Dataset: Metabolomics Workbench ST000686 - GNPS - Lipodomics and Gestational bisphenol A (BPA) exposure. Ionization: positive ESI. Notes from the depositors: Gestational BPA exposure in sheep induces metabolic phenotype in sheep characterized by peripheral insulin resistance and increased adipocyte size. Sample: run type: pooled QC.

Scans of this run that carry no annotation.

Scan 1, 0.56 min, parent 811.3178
425.136; 100
453.169; 17
751.091; 4
811.314; 13

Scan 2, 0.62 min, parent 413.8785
88.113; 4
100.112; 34
109.101; 4
119.085; 100
120.086; 45
133.063; 27
134.065; 20
135.049; 25
135.080; 5
143.046; 5
145.100; 10
201.056; 6
209.079; 6
279.118; 28
354.033; 16
361.264; 32
397.241; 25

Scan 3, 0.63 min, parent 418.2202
119.085; 92
120.089; 83
121.092; 24
418.221; 100

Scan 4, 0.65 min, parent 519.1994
437.193; 100
519.196; 10

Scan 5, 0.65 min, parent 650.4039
119.085; 6
219.174; 47
337.103; 2
415.215; 14
437.195; 6
438.193; 3
453.161; 6
454.168; 4
552.136; 4
590.135; 3
650.406; 100

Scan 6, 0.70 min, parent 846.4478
119.085; 12
281.138; 6
415.212; 100
432.238; 48
846.443; 19

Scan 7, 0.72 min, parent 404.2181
175.015; 21
275.069; 7
331.131; 68
387.194; 100

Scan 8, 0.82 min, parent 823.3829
409.175; 18
437.194; 100
823.382; 36

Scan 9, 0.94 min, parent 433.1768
119.086; 74
120.089; 27
133.065; 9
135.080; 19
136.084; 12
281.140; 9
282.141; 15
296.121; 4
415.321; 5
416.216; 100
433.177; 37

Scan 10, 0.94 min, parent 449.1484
260.994; 6
337.023; 43
393.086; 100
431.351; 9
449.150; 83

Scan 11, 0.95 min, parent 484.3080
88.113; 66
100.113; 3
119.086; 3
177.111; 3
227.189; 3
279.232; 3
327.208; 6
403.356; 18
413.342; 9
421.368; 4
431.349; 23
449.330; 4
449.362; 15
466.378; 6
467.374; 24
484.308; 100

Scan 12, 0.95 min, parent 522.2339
260.992; 6
337.023; 12
393.088; 40
449.149; 100
505.216; 12
522.240; 13

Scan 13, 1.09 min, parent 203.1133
79.052; 5
82.998; 61
101.009; 100
101.975; 5
111.003; 23
119.086; 26
143.036; 24
143.055; 57
161.064; 17
161.098; 10
185.096; 11

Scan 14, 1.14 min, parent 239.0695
53.043; 11
59.051; 27
67.064; 16
84.079; 14
84.083; 23
89.061; 14
105.033; 94
109.099; 31
119.083; 11
121.103; 16
127.084; 28
139.107; 24
163.075; 100
179.081; 27
180.977; 54
197.148; 77
221.168; 7
221.195; 22

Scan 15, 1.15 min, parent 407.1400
129.099; 1
131.082; 1
226.952; 1
295.032; 3
324.965; 1
347.193; 1
351.091; 4
361.282; 1
361.304; 2
389.310; 1
389.339; 3
407.140; 100

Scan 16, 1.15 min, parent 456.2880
59.061; 2
88.112; 13
98.101; 3
156.138; 36
279.234; 2
396.354; 3
402.348; 8
403.321; 4
438.340; 1
439.339; 8
456.286; 100

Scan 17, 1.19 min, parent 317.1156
83.083; 1
95.085; 2
98.973; 2
138.143; 1
139.112; 1
149.135; 1
166.129; 1
214.954; 2
246.229; 2
254.249; 1
256.964; 14
257.014; 2
258.255; 2
264.237; 2
274.978; 2
282.249; 8
300.260; 8
317.114; 100

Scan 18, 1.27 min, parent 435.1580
119.084; 4
121.101; 1
229.002; 1
231.211; 1
240.236; 1
261.257; 1
281.137; 1
321.142; 1
374.935; 1
389.331; 1
399.321; 2
417.208; 1
417.302; 1
417.338; 3
417.372; 1
418.343; 1
435.156; 100

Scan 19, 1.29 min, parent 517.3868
104.107; 11
146.981; 7
312.262; 9
457.232; 14
458.236; 100
499.377; 6
517.385; 44

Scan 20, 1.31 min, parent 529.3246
59.062; 10
59.070; 2
133.104; 7
386.275; 7
388.296; 4
443.186; 5
470.208; 8
473.139; 3
483.249; 3
511.336; 5
516.304; 10
529.331; 100

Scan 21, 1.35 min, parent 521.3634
104.107; 22
105.110; 6
124.999; 7
184.073; 100
185.076; 31
503.334; 43

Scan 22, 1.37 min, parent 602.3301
104.106; 12
184.073; 5
439.210; 3
483.253; 7
486.287; 4
526.331; 3
526.355; 3
542.326; 19
544.343; 69
550.753; 3
602.331; 100

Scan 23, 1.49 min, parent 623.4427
104.107; 17
184.075; 2
563.366; 1
605.277; 1
621.421; 1
621.453; 1
623.439; 100

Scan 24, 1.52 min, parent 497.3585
124.999; 5
184.073; 100
185.076; 31
479.334; 11

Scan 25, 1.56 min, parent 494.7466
119.088; 12
184.073; 100
216.165; 11
216.945; 24
327.203; 33
375.182; 21
395.228; 29
416.358; 30
435.192; 23
441.367; 46
459.394; 55
476.310; 16
476.388; 24
477.314; 32
477.400; 24

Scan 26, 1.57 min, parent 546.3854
104.107; 19
124.999; 4
184.073; 100
528.347; 34

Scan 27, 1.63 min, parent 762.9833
104.106; 9
184.074; 1
313.271; 1
476.779; 1
478.260; 1
478.331; 2
479.332; 1
485.777; 2
496.337; 1
510.354; 1
515.314; 10
515.814; 3
534.308; 1
555.188; 1
599.192; 1
614.254; 1
761.031; 1
762.981; 100

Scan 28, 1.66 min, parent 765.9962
104.107; 4
459.249; 27
518.322; 100
519.327; 16
765.989; 24

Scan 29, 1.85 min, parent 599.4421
104.107; 17
319.194; 19
337.205; 4
599.438; 100

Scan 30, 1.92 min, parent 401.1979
85.029; 1
265.063; 1
267.167; 1
299.193; 1
319.197; 5
337.202; 1
341.095; 4
341.184; 8
342.275; 1
359.189; 2
383.300; 1
384.321; 2
401.198; 100
